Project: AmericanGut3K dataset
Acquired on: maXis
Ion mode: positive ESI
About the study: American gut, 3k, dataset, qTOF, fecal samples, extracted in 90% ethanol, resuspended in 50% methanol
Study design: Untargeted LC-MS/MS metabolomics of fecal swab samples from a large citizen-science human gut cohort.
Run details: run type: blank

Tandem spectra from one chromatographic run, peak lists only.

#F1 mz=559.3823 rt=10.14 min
[87.046] 6 | [90.977] 5 | [117.089] 5 | [184.888] 11 |
[244.792] 6 | [256.961] 6 | [279.981] 4 | [295.252] 6 |
[402.333] 5 | [435.144] 5 | [457.280] 9 | [556.517] 8 |
[557.508] 9 | [559.384] 100

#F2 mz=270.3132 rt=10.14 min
[85.098] 62 | [109.101] 52 | [126.030] 60 | [133.103] 43 |
[139.074] 45 | [184.890] 48 | [189.107] 31 | [204.958] 38 |
[210.186] 36 | [213.228] 31 | [227.251] 100 | [229.101] 60 |
[252.193] 83 | [254.254] 43

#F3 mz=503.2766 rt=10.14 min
[142.937] 3 | [166.042] 3 | [289.168] 3 | [372.936] 3 |
[409.206] 3 | [415.188] 3 | [437.227] 4 | [447.325] 3 |
[457.275] 8 | [475.283] 4 | [500.372] 3 | [501.342] 14 |
[501.383] 6 | [503.283] 100

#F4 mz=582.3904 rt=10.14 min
[172.122] 69 | [186.125] 73 | [200.122] 60 | [248.858] 100 |
[287.684] 63 | [298.229] 58 | [310.304] 58 | [325.322] 58 |
[331.946] 60 | [352.318] 73 | [558.016] 69 | [559.329] 60 |
[579.372] 71 | [580.349] 86

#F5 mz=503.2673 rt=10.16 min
[177.127] 13 | [190.899] 14 | [337.201] 13 | [353.247] 19 |
[372.252] 12 | [403.214] 12 | [411.285] 19 | [444.934] 16 |
[457.273] 39 | [462.997] 15 | [475.276] 15 | [478.325] 17 |
[483.279] 15 | [501.336] 100

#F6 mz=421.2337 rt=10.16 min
[133.097] 5 | [146.978] 5 | [220.994] 6 | [222.057] 5 |
[228.201] 4 | [259.131] 5 | [282.976] 5 | [380.350] 6 |
[385.216] 5 | [386.235] 5 | [412.348] 5 | [413.968] 7 |
[419.281] 10 | [421.235] 100

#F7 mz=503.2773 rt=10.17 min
[80.950] 6 | [175.957] 6 | [183.041] 4 | [281.089] 3 |
[313.199] 4 | [315.007] 3 | [328.081] 3 | [346.805] 4 |
[399.217] 3 | [405.317] 3 | [457.282] 10 | [501.329] 9 |
[501.368] 9 | [503.282] 100

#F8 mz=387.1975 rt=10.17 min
[80.949] 4 | [94.070] 4 | [168.079] 4 | [216.062] 4 |
[221.132] 4 | [222.047] 4 | [241.095] 3 | [253.137] 4 |
[325.327] 3 | [341.191] 14 | [366.071] 3 | [368.271] 3 |
[385.257] 42 | [387.199] 100

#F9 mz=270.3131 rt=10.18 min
[85.098] 9 | [100.072] 9 | [112.991] 8 | [124.086] 8 |
[228.125] 9 | [268.270] 7 | [270.315] 100

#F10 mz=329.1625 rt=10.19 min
[90.979] 58 | [162.999] 54 | [190.168] 48 | [190.875] 48 |
[267.201] 58 | [268.271] 50 | [271.126] 48 | [282.277] 48 |
[283.147] 79 | [286.984] 81 | [311.060] 56 | [327.167] 77 |
[327.212] 100 | [327.271] 67

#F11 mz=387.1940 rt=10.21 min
[174.825] 5 | [203.120] 4 | [209.013] 4 | [218.919] 3 |
[271.062] 4 | [283.158] 4 | [327.995] 4 | [337.996] 4 |
[341.193] 11 | [349.004] 5 | [363.127] 3 | [385.147] 4 |
[385.260] 60 | [387.198] 100

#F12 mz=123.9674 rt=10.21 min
[84.950] 14 | [117.858] 38 | [123.965] 100
